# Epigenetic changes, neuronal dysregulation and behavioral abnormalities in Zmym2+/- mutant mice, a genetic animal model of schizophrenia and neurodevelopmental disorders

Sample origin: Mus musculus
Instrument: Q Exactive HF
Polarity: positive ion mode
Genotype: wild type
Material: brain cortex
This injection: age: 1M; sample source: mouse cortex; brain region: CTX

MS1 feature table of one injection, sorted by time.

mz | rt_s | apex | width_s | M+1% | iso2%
183.891 | 410 | 8.6e5 | 5 | - | -
81.840 | 410 | 7.4e5 | 5 | - | -
183.894 | 410 | 6.1e5 | 6 | - | -
81.841 | 410 | 4.7e5 | 5 | - | -
81.730 | 410 | 1.9e6 | 5 | - | -
183.643 | 410 | 1.4e6 | 5 | 16 | -
718.575 | 410 | 1.0e6 | 8 | - | -
81.729 | 410 | 2.7e6 | 4 | - | -
120.081 | 410 | 1.5e6 | 1 | - | -
720.590 | 411 | 2.8e6 | 5 | 44 | 13
719.578 | 411 | 4.0e5 | 10 | - | -
84.620 | 411 | 7.0e5 | 3 | - | -
78.503 | 411 | 5.0e5 | 4 | - | -
78.614 | 411 | 3.1e5 | 3 | - | -
78.503 | 412 | 7.3e5 | 4 | - | -
127.125 | 412 | 6.0e5 | 1 | - | -
704.522 | 412 | 5.4e5 | 4 | 42 | -
692.559 | 412 | 5.7e5 | 4 | 39 | 13
90.091 | 412 | 5.6e5 | 4 | - | -
72.081 | 412 | 3.4e5 | 9 | - | -
127.125 | 413 | 8.6e5 | 3 | - | -
678.506 | 414 | 6.1e5 | 3 | 36 | -
754.535 | 414 | 3.6e5 | 6 | 75 | -
198.186 | 414 | 1.4e6 | 6 | - | -
728.521 | 414 | 5.6e5 | 5 | - | -
90.091 | 414 | 5.4e5 | 2 | - | -
137.046 | 414 | 4.1e5 | 4 | - | -
114.067 | 414 | 2.0e6 | 3 | - | -
126.022 | 414 | 1.3e6 | 2 | - | -
331.259 | 414 | 8.5e5 | 4 | 22 | -
116.107 | 415 | 1.5e6 | 3 | - | -
182.081 | 415 | 6.2e5 | 1 | - | -
81.618 | 415 | 8.4e5 | 2 | - | -
158.027 | 415 | 3.8e5 | 20 | - | -
769.559 | 415 | 3.7e5 | 5 | 96 | -
97.076 | 415 | 3.0e5 | 4 | - | -
175.140 | 415 | 1.5e6 | 2 | - | -
90.091 | 415 | 6.0e5 | 3 | - | -
144.982 | 416 | 4.8e5 | 3 | - | -
123.056 | 416 | 3.5e5 | 19 | - | -
87.055 | 416 | 3.0e5 | 4 | - | -
372.311 | 417 | 2.2e6 | 4 | 23 | 3
173.130 | 417 | 7.6e5 | 2 | - | -
116.107 | 417 | 2.1e6 | 3 | 7 | -
125.091 | 417 | 1.3e6 | 5 | - | -
120.081 | 417 | 5.2e5 | 3 | - | -
196.170 | 418 | 8.5e5 | 2 | - | -
165.055 | 418 | 8.5e5 | 2 | 12 | -
136.076 | 418 | 5.8e5 | 4 | 8 | -
316.321 | 418 | 2.9e5 | 22 | - | -
144.982 | 418 | 6.0e5 | 2 | - | -
100.076 | 418 | 1.8e6 | 6 | - | -
288.290 | 418 | 9.2e5 | 51 | - | -
165.114 | 418 | 3.9e5 | 9 | - | -
406.132 | 418 | 3.1e5 | 4 | - | -
226.045 | 418 | 2.8e5 | 4 | 16 | -
146.981 | 418 | 2.8e5 | 21 | - | -
90.091 | 418 | 4.6e5 | 4 | - | -
102.074 | 418 | 2.9e5 | 6 | - | -
116.107 | 419 | 2.1e6 | 6 | - | -
198.186 | 419 | 1.5e6 | 3 | - | -
136.048 | 419 | 3.4e5 | 4 | - | -
114.067 | 419 | 2.2e6 | 5 | 4 | -
144.982 | 419 | 5.5e5 | 2 | - | -
83.060 | 419 | 3.6e5 | 6 | - | -
74.097 | 419 | 1.8e6 | 2 | - | -
100.076 | 420 | 1.7e6 | 1 | - | -
165.114 | 420 | 3.5e5 | 1 | - | -
216.086 | 420 | 3.3e5 | 10 | - | -
83.060 | 420 | 3.8e5 | 9 | - | -
165.114 | 421 | 3.1e5 | 2 | - | -
114.067 | 421 | 2.2e6 | 3 | - | -
146.165 | 421 | 1.5e6 | 5 | - | -
90.091 | 421 | 4.2e5 | 2 | - | -
158.154 | 421 | 3.9e5 | 1 | - | -
365.277 | 421 | 3.6e5 | 4 | 20 | -
182.081 | 422 | 1.1e6 | 3 | - | -
144.982 | 422 | 5.6e5 | 3 | 7 | -
196.170 | 422 | 8.4e5 | 1 | - | -
305.098 | 423 | 2.0e6 | 6 | - | -
148.061 | 423 | 7.3e5 | 4 | 5 | -
138.128 | 423 | 4.4e5 | 3 | 9 | -
158.154 | 423 | 8.6e5 | 3 | 10 | -
230.140 | 423 | 3.3e5 | 18 | - | -
196.170 | 423 | 8.2e5 | 2 | - | -
327.080 | 423 | 5.0e5 | 7 | - | -
198.186 | 424 | 1.4e6 | 1 | - | -
148.061 | 424 | 6.8e5 | 4 | - | -
132.102 | 424 | 7.0e5 | 1 | - | -
144.982 | 424 | 5.1e5 | 4 | - | -
86.097 | 424 | 2.9e5 | 1 | - | -
86.097 | 425 | 1.3e6 | 1 | - | -
196.170 | 425 | 8.8e5 | 1 | - | -
87.055 | 425 | 4.4e5 | 8 | - | -
186.124 | 426 | 4.6e5 | 13 | - | -
198.186 | 426 | 1.5e6 | 4 | - | -
196.170 | 426 | 9.0e5 | 3 | - | -
189.087 | 426 | 5.8e5 | 5 | 7 | -
216.086 | 427 | 3.4e5 | 21 | - | -
100.076 | 427 | 1.6e6 | 1 | - | -
146.165 | 427 | 1.2e6 | 1 | - | -
90.091 | 428 | 1.5e6 | 5 | 4 | -
133.106 | 428 | 1.5e6 | 4 | 2 | -
176.066 | 428 | 6.3e5 | 4 | 8 | -
144.982 | 428 | 5.0e5 | 9 | - | -
116.107 | 428 | 4.7e5 | 2 | - | -
146.165 | 429 | 1.3e6 | 1 | - | -
196.170 | 429 | 9.4e5 | 1 | - | -
198.186 | 430 | 1.4e6 | 2 | - | -
102.128 | 430 | 5.8e5 | 5 | - | -
116.107 | 430 | 4.2e5 | 1 | - | -
146.165 | 430 | 1.4e6 | 2 | - | -
123.056 | 430 | 3.4e5 | 2 | - | -
125.091 | 430 | 3.2e5 | 2 | - | -
158.027 | 430 | 3.1e5 | 10 | - | -
133.032 | 431 | 1.5e6 | 2 | - | -
186.124 | 431 | 4.6e5 | 6 | - | -
194.023 | 431 | 4.6e5 | 1 | - | -
196.170 | 431 | 8.5e5 | 2 | - | -
151.062 | 431 | 5.5e5 | 5 | - | -
116.107 | 431 | 3.8e5 | 2 | - | -
192.160 | 432 | 3.0e5 | 4 | 11 | -
194.023 | 432 | 4.5e5 | 2 | 8 | 6
125.091 | 432 | 3.1e5 | 6 | - | -
133.032 | 432 | 1.7e6 | 3 | 5 | 4
759.637 | 432 | 6.2e5 | 5 | 46 | 13
104.053 | 433 | 6.4e5 | 3 | 5 | 5
757.621 | 433 | 4.0e5 | 5 | 48 | -
123.056 | 433 | 3.1e5 | 5 | - | -
102.128 | 433 | 7.7e5 | 4 | - | -
86.097 | 433 | 1.7e6 | 2 | - | -
81.288 | 434 | 4.6e5 | 1 | - | -
198.186 | 434 | 1.4e6 | 4 | - | -
102.128 | 434 | 7.3e5 | 1 | 7 | -
367.150 | 434 | 2.9e5 | 5 | 18 | -
86.097 | 435 | 3.0e6 | 1 | - | -
81.288 | 435 | 1.2e6 | 4 | - | -
102.128 | 435 | 8.0e5 | 1 | - | -
769.562 | 435 | 3.3e5 | 5 | - | -
182.899 | 435 | 3.3e5 | 4 | - | -
81.289 | 435 | 6.5e5 | 4 | - | -
81.400 | 435 | 5.7e5 | 4 | - | -
124.087 | 436 | 2.9e6 | 5 | - | -
184.074 | 436 | 1.1e6 | 2 | 5 | -
754.089 | 436 | 4.2e5 | 3 | 19 | -
81.400 | 436 | 3.3e5 | 4 | - | -
753.081 | 436 | 3.0e5 | 4 | - | -
81.064 | 436 | 5.1e5 | 4 | - | -
751.572 | 436 | 1.9e6 | 5 | 54 | -
81.065 | 436 | 3.0e5 | 4 | - | -
101.071 | 438 | 1.1e6 | 3 | - | -
146.165 | 438 | 8.4e5 | 2 | - | -
196.170 | 438 | 8.6e5 | 3 | - | -
143.154 | 438 | 3.1e5 | 14 | - | -
102.128 | 439 | 1.1e6 | 3 | - | -
144.982 | 439 | 3.0e5 | 3 | - | -
114.067 | 439 | 1.3e6 | 3 | - | -
123.056 | 439 | 3.2e5 | 5 | - | -
170.129 | 439 | 2.8e5 | 3 | - | -
100.076 | 439 | 1.7e6 | 4 | - | -
198.186 | 439 | 1.4e6 | 1 | - | -
196.170 | 439 | 8.2e5 | 1 | - | -
124.087 | 440 | 2.8e6 | 1 | - | -
146.165 | 440 | 1.1e6 | 3 | - | -
132.102 | 440 | 2.0e6 | 1 | - | -
703.575 | 440 | 2.5e6 | 5 | 45 | 10
725.557 | 440 | 4.3e5 | 4 | 41 | 12
124.087 | 440 | 2.8e6 | 4 | - | -
101.071 | 440 | 1.1e6 | 4 | - | -
132.102 | 441 | 1.5e6 | 3 | - | -
104.107 | 441 | 3.0e5 | 5 | - | -
146.165 | 442 | 1.3e6 | 5 | - | -
196.170 | 442 | 8.9e5 | 5 | - | -
170.129 | 442 | 4.5e5 | 3 | - | -
161.092 | 442 | 3.8e5 | 4 | - | -
295.167 | 442 | 2.9e5 | 31 | - | -
102.128 | 442 | 1.5e6 | 3 | - | -
123.056 | 442 | 2.9e5 | 1 | - | -
124.087 | 443 | 2.8e6 | 2 | 7 | -
114.067 | 443 | 1.3e6 | 5 | - | -
101.071 | 443 | 1.0e6 | 3 | - | -
186.124 | 443 | 4.8e5 | 13 | - | -
100.112 | 443 | 2.9e5 | 17 | - | -
170.129 | 443 | 5.0e5 | 2 | - | -
258.109 | 443 | 3.7e5 | 4 | 13 | -
146.093 | 443 | 2.5e6 | 1 | - | -
118.087 | 443 | 2.9e5 | 11 | 6 | -
90.977 | 444 | 6.7e5 | 2 | - | -
165.114 | 444 | 3.7e5 | 5 | - | -
116.107 | 444 | 3.0e5 | 2 | 9 | -
90.977 | 444 | 2.2e6 | 1 | - | -
100.076 | 444 | 1.7e6 | 4 | - | -
158.964 | 444 | 9.5e5 | 1 | - | -
102.128 | 445 | 1.8e6 | 5 | - | -
123.056 | 445 | 2.9e5 | 5 | - | -
124.087 | 445 | 2.7e6 | 3 | - | -
100.076 | 445 | 1.5e6 | 1 | - | -
146.165 | 446 | 1.1e6 | 4 | - | -
196.170 | 446 | 7.9e5 | 6 | - | -
232.116 | 446 | 7.6e5 | 4 | 9 | -
170.129 | 446 | 5.0e5 | 3 | - | -
101.071 | 446 | 7.7e5 | 6 | - | -
104.107 | 447 | 3.9e5 | 4 | - | -
362.926 | 447 | 2.9e6 | 4 | 5 | 2
430.914 | 447 | 2.1e6 | 4 | 7 | 3
294.939 | 447 | 2.0e6 | 4 | - | -
498.902 | 447 | 1.1e6 | 5 | 8 | 3
566.889 | 447 | 6.1e5 | 5 | 13 | -
634.876 | 447 | 3.9e5 | 5 | 11 | 5
702.863 | 447 | 3.1e5 | 5 | 10 | -
756.551 | 447 | 3.7e5 | 5 | 44 | -
100.112 | 448 | 2.9e5 | 2 | - | -
144.982 | 449 | 2.9e5 | 5 | - | -
124.087 | 449 | 2.2e6 | 1 | - | -
102.128 | 449 | 2.0e6 | 3 | - | -
100.076 | 450 | 1.6e6 | 2 | - | -
104.107 | 450 | 5.5e5 | 13 | - | -
198.186 | 450 | 1.3e6 | 4 | - | -
124.087 | 451 | 2.3e6 | 4 | - | -
114.067 | 451 | 9.9e5 | 4 | - | -
118.087 | 451 | 1.2e6 | 1 | - | -
196.170 | 451 | 7.9e5 | 1 | - | -
198.186 | 452 | 1.4e6 | 1 | - | -
100.112 | 452 | 3.4e5 | 4 | - | -
170.129 | 452 | 6.6e5 | 4 | - | -
123.056 | 452 | 2.9e5 | 4 | - | -
126.137 | 452 | 1.2e6 | 1 | - | -
196.170 | 452 | 8.0e5 | 1 | - | -
162.050 | 452 | 7.4e5 | 1 | - | -
101.071 | 452 | 7.1e5 | 3 | - | -
114.067 | 453 | 1.2e6 | 2 | - | -
165.114 | 453 | 4.6e5 | 4 | - | -
143.154 | 453 | 4.3e5 | 22 | - | -
158.027 | 453 | 3.2e5 | 14 | - | -
72.081 | 453 | 1.1e6 | 1 | - | -
298.025 | 453 | 6.0e5 | 3 | 9 | -
124.087 | 453 | 2.2e6 | 2 | - | -
170.101 | 453 | 7.8e5 | 1 | - | -
75.100 | 453 | 6.5e5 | 3 | 3 | -
127.140 | 453 | 3.2e5 | 1 | - | -
100.076 | 454 | 1.7e6 | 4 | - | -
196.170 | 454 | 8.4e5 | 1 | - | -
306.075 | 454 | 3.2e5 | 5 | 10 | -
80.131 | 454 | 2.6e6 | 1 | - | -
72.081 | 454 | 1.9e6 | 2 | 5 | -
114.067 | 454 | 1.2e6 | 1 | - | -
162.050 | 454 | 1.1e6 | 2 | 5 | -
170.101 | 455 | 1.2e6 | 4 | 5 | -
125.131 | 455 | 4.6e5 | 2 | - | -
170.129 | 456 | 6.2e5 | 2 | - | -
75.100 | 456 | 6.0e5 | 1 | - | -
198.186 | 456 | 1.4e6 | 5 | - | -
196.170 | 456 | 8.6e5 | 3 | - | -
101.071 | 456 | 6.3e5 | 2 | - | -
100.076 | 456 | 1.8e6 | 1 | - | -
144.982 | 456 | 4.0e5 | 8 | - | -
148.097 | 456 | 3.2e5 | 2 | - | -
141.066 | 457 | 2.9e5 | 3 | 9 | -
124.087 | 457 | 2.1e6 | 2 | - | -
162.076 | 457 | 6.0e5 | 1 | - | -
90.977 | 457 | 3.6e5 | 2 | - | -
75.100 | 458 | 6.2e5 | 2 | - | -
170.129 | 458 | 6.0e5 | 6 | - | -
101.071 | 458 | 5.7e5 | 2 | - | -
225.135 | 458 | 3.3e5 | 14 | - | -
124.087 | 458 | 2.1e6 | 2 | - | -
148.097 | 458 | 4.4e5 | 3 | 7 | -
144.982 | 458 | 4.1e5 | 2 | - | -
124.087 | 458 | 2.2e6 | 1 | - | -
198.186 | 458 | 1.5e6 | 7 | - | -
123.056 | 458 | 3.3e5 | 6 | - | -
118.087 | 459 | 2.6e6 | 1 | - | -
162.076 | 459 | 1.1e6 | 2 | 7 | -
196.170 | 459 | 9.0e5 | 12 | - | -
101.071 | 459 | 6.7e5 | 2 | - | -
165.114 | 459 | 5.2e5 | 6 | - | -
171.186 | 459 | 3.7e5 | 53 | - | -
165.114 | 460 | 5.1e5 | 2 | - | -
132.102 | 460 | 3.8e5 | 6 | - | -
87.044 | 460 | 3.0e6 | 1 | - | -
100.076 | 460 | 1.8e6 | 3 | - | -
101.071 | 460 | 6.5e5 | 1 | - | -
349.054 | 460 | 1.2e6 | 6 | - | -
105.074 | 460 | 1.0e6 | 1 | - | -
137.046 | 460 | 5.1e5 | 6 | - | -
100.112 | 460 | 3.8e5 | 13 | - | -
300.107 | 461 | 3.8e5 | 3 | - | -
568.340 | 461 | 1.8e6 | 5 | 32 | 7
590.322 | 461 | 5.9e5 | 4 | 30 | 6
100.076 | 462 | 1.9e6 | 1 | - | -
566.322 | 462 | 5.6e5 | 2 | 30 | -
130.050 | 462 | 6.9e5 | 1 | - | -
278.125 | 462 | 3.6e5 | 2 | 14 | -
100.076 | 462 | 1.9e6 | 2 | - | -
114.067 | 462 | 1.8e6 | 6 | - | -
165.114 | 462 | 4.3e5 | 3 | - | -
192.025 | 462 | 4.0e5 | 2 | - | -
105.068 | 463 | 8.2e5 | 3 | - | -
101.071 | 463 | 5.0e5 | 5 | - | -
80.050 | 463 | 3.1e5 | 3 | - | -
88.047 | 463 | 2.4e6 | 2 | 10 | -
606.296 | 463 | 7.7e5 | 3 | 44 | -
550.388 | 463 | 4.8e5 | 2 | 27 | -
582.296 | 463 | 3.0e6 | 3 | 32 | 6
164.009 | 463 | 4.5e5 | 2 | - | -
120.066 | 464 | 1.5e6 | 2 | - | -
798.541 | 464 | 1.0e6 | 3 | 38 | -
772.525 | 464 | 7.2e5 | 2 | 44 | 14
588.343 | 464 | 4.4e5 | 3 | 37 | -
225.970 | 464 | 2.2e6 | 1 | - | -
195.978 | 464 | 1.2e6 | 1 | - | -
207.998 | 464 | 1.6e6 | 3 | 6 | 6
102.055 | 464 | 2.6e6 | 3 | 5 | 6
174.896 | 464 | 2.1e6 | 1 | - | -
644.273 | 464 | 5.7e5 | 3 | - | -
666.257 | 464 | 3.2e5 | 2 | 41 | -
212.852 | 465 | 2.1e6 | 1 | - | -
347.905 | 465 | 5.6e5 | 3 | - | -
329.915 | 465 | 5.4e5 | 4 | - | -
446.937 | 465 | 2.3e6 | 3 | - | -
104.107 | 465 | 1.4e6 | 1 | - | -
245.954 | 465 | 8.3e5 | 4 | - | -
263.944 | 465 | 7.8e5 | 3 | - | -
631.946 | 465 | 2.9e5 | 2 | - | -
105.074 | 465 | 2.8e6 | 2 | - | -
408.981 | 465 | 2.6e6 | 3 | 10 | 23
371.025 | 465 | 3.3e5 | 2 | 20 | -
669.902 | 465 | 2.8e5 | 2 | - | -
484.893 | 466 | 1.5e6 | 3 | 10 | 31
448.935 | 466 | 6.6e5 | 3 | 16 | -
359.905 | 466 | 6.5e5 | 4 | - | -
195.978 | 466 | 2.2e6 | 2 | 5 | 14
568.855 | 466 | 7.8e5 | 3 | 11 | 46
652.816 | 466 | 5.2e5 | 2 | 18 | 47
279.939 | 466 | 3.3e5 | 4 | - | -
736.777 | 466 | 3.3e5 | 2 | - | -
429.851 | 466 | 3.0e6 | 4 | 7 | 36
597.774 | 466 | 1.5e6 | 4 | 13 | 49
181.962 | 466 | 1.3e6 | 1 | - | -
513.813 | 466 | 2.0e6 | 4 | 9 | 44
397.861 | 466 | 6.2e5 | 5 | - | -
563.331 | 467 | 1.5e6 | 5 | - | -
376.807 | 467 | 9.9e5 | 5 | 6 | -
646.289 | 467 | 6.9e5 | 5 | 36 | -
681.734 | 467 | 6.8e5 | 3 | 13 | 56
765.696 | 467 | 3.7e5 | 3 | 17 | 73
126.921 | 467 | 3.4e5 | 6 | - | -
292.851 | 467 | 3.0e5 | 4 | - | -
214.850 | 467 | 8.8e5 | 3 | - | -
210.882 | 467 | 3.8e5 | 5 | - | -
460.768 | 467 | 1.5e6 | 5 | - | -
274.873 | 467 | 1.2e6 | 9 | - | -
105.074 | 467 | 7.4e5 | 2 | - | -
710.654 | 467 | 6.2e5 | 5 | 10 | -
462.766 | 467 | 2.8e5 | 5 | - | -
374.809 | 468 | 2.7e6 | 5 | 6 | 2
626.693 | 468 | 1.0e6 | 4 | - | -
176.894 | 468 | 5.8e5 | 10 | - | -
459.774 | 468 | 2.8e5 | 3 | - | -
214.850 | 468 | 1.1e6 | 2 | - | -
564.324 | 468 | 3.8e5 | 5 | - | -
382.773 | 468 | 3.5e5 | 5 | - | -
544.730 | 468 | 1.3e6 | 5 | - | -
296.813 | 468 | 1.1e6 | 6 | - | -
349.884 | 468 | 9.6e5 | 5 | 8 | 25
294.843 | 468 | 8.2e5 | 5 | - | -
628.691 | 468 | 5.0e5 | 5 | 10 | 32
433.846 | 468 | 4.8e5 | 4 | - | -
464.736 | 468 | 3.9e5 | 5 | - | -
712.652 | 468 | 3.6e5 | 5 | - | -
442.796 | 468 | 3.2e5 | 6 | - | -
358.835 | 468 | 3.2e5 | 8 | - | -
298.811 | 468 | 3.0e5 | 6 | - | -
546.728 | 468 | 2.9e5 | 4 | - | -
252.046 | 468 | 9.0e5 | 8 | - | -
190.912 | 468 | 4.5e5 | 11 | - | -
548.698 | 468 | 3.2e5 | 5 | - | -
276.871 | 468 | 2.9e5 | 7 | - | -
380.774 | 469 | 8.1e5 | 6 | - | -
265.923 | 469 | 8.9e5 | 4 | - | -
517.808 | 469 | 3.3e5 | 5 | - | -
601.769 | 469 | 2.9e5 | 5 | - | -
100.076 | 469 | 1.4e6 | 2 | - | -
183.960 | 469 | 6.9e5 | 4 | - | -
106.050 | 470 | 2.3e6 | 2 | 4 | -
130.050 | 470 | 2.0e6 | 4 | - | -
644.273 | 471 | 3.7e5 | 4 | 29 | -
102.128 | 472 | 1.7e6 | 3 | - | -
320.075 | 472 | 1.6e6 | 4 | 12 | 8
282.120 | 472 | 1.0e6 | 4 | 12 | -
114.067 | 472 | 1.0e6 | 3 | - | -
164.128 | 473 | 9.0e5 | 1 | - | -
84.044 | 473 | 6.5e5 | 2 | - | -
174.896 | 473 | 2.4e6 | 1 | - | -
100.076 | 473 | 1.7e6 | 4 | - | -
86.060 | 473 | 1.4e6 | 1 | - | -
118.087 | 473 | 8.9e5 | 3 | - | -
150.113 | 473 | 7.2e5 | 2 | - | -
124.923 | 474 | 1.7e6 | 2 | - | -
124.087 | 474 | 1.6e6 | 3 | - | -
